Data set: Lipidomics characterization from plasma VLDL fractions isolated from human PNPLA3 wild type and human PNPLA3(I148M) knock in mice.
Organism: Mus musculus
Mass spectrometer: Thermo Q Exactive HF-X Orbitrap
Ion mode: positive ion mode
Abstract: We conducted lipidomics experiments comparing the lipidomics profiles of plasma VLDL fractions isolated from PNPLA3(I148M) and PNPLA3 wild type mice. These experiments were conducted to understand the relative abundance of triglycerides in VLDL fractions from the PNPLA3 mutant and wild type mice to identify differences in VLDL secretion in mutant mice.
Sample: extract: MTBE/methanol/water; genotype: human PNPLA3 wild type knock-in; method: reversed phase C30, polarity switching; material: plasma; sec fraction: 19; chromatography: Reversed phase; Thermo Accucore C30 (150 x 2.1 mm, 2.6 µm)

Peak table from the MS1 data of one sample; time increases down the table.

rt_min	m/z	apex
1.16	256.1905	2.2e5
1.18	269.2085	6.5e5
1.18	267.1570	2.9e5
1.19	226.1800	5.9e5
1.21	310.2222	5.1e5
1.21	216.1957	5.0e5
1.21	315.0836	4.9e5
1.21	293.1957	4.8e5
1.21	309.1667	4.1e5
1.21	238.2011	3.8e5
1.21	266.1725	3.0e5
1.21	284.1856	2.4e5
1.21	271.2095	2.4e5
1.21	309.1306	2.3e5
1.21	281.1733	2.3e5
1.22	247.1538	1.1e6
1.22	244.1906	6.2e5
1.22	239.1276	6.0e5
1.22	365.1917	4.2e5
1.22	214.1800	3.7e5
1.22	243.1564	3.3e5
1.22	304.1751	2.6e5
1.22	286.2374	2.6e5
1.22	296.2429	2.5e5
1.22	318.1906	2.5e5
1.22	257.1720	2.4e5
1.24	264.1804	1.2e6
1.24	279.0931	9.9e5
1.24	250.1775	7.5e5
1.24	292.2115	5.4e5
1.24	204.1747	3.3e5
1.24	285.1669	3.3e5
1.24	321.1662	2.2e5
1.25	291.2526	1.0e6
1.25	244.2267	3.1e5
1.25	274.2011	2.8e5
1.25	306.1909	2.5e5
1.27	346.2520	2.2e5
1.33	317.1356	1.1e6
1.33	376.2590	5.9e5
1.33	230.1902	5.5e5
1.33	436.3167	3.8e5
1.33	310.2351	3.2e5
1.33	340.2114	3.0e5
1.33	306.2901	2.3e5
1.34	393.2856	6.1e5
1.34	421.3171	3.9e5
1.34	277.1424	2.8e5
1.36	294.2273	4.7e5
1.36	343.2089	2.3e5
1.37	255.1564	5.1e5
1.37	266.2323	4.8e5
1.37	338.2533	4.1e5
1.37	294.2636	2.6e5
1.39	249.2059	9.5e5
1.39	315.1219	6.4e5
1.39	225.1959	4.0e5
1.40	271.1876	5.8e5
1.51	288.2894	8.8e5
1.51	242.2841	2.6e5
1.52	272.2582	6.8e5
1.52	217.1623	2.4e5
1.58	258.2216	2.4e5
1.60	230.2478	8.5e5
1.61	271.1691	3.2e5
1.63	403.3893	9.0e5
1.66	304.2996	4.4e5
1.66	289.2371	3.5e5
1.67	270.2060	9.0e5
1.76	429.4050	8.8e5
1.80	381.1096	3.7e5
1.82	431.2175	3.4e5
1.85	232.1120	3.9e5
1.89	355.2350	2.4e5
1.91	354.2999	3.9e5
1.91	309.2420	2.6e5
1.91	326.2687	2.2e5
1.92	291.2316	6.2e5
1.92	211.1096	3.4e5
1.98	455.4205	6.6e5
1.98	378.3208	4.8e5
2.00	399.2504	7.2e5
2.00	302.3051	2.7e5
2.01	324.2166	7.5e5
2.03	301.1408	7.2e5
2.06	226.0120	2.7e5
2.07	620.4374	2.2e5
2.08	475.4466	3.7e5
2.11	532.3845	2.4e5
2.11	576.4111	2.3e5
2.16	242.0346	6.5e5
2.16	261.0656	3.7e5
2.20	388.3976	3.2e5
2.23	258.2789	3.0e5
2.26	501.4624	3.7e5
2.32	332.3307	8.9e5
2.38	425.2142	9.7e5
2.38	403.2325	5.7e5
2.38	448.2904	2.9e5
2.51	544.3400	2.6e5
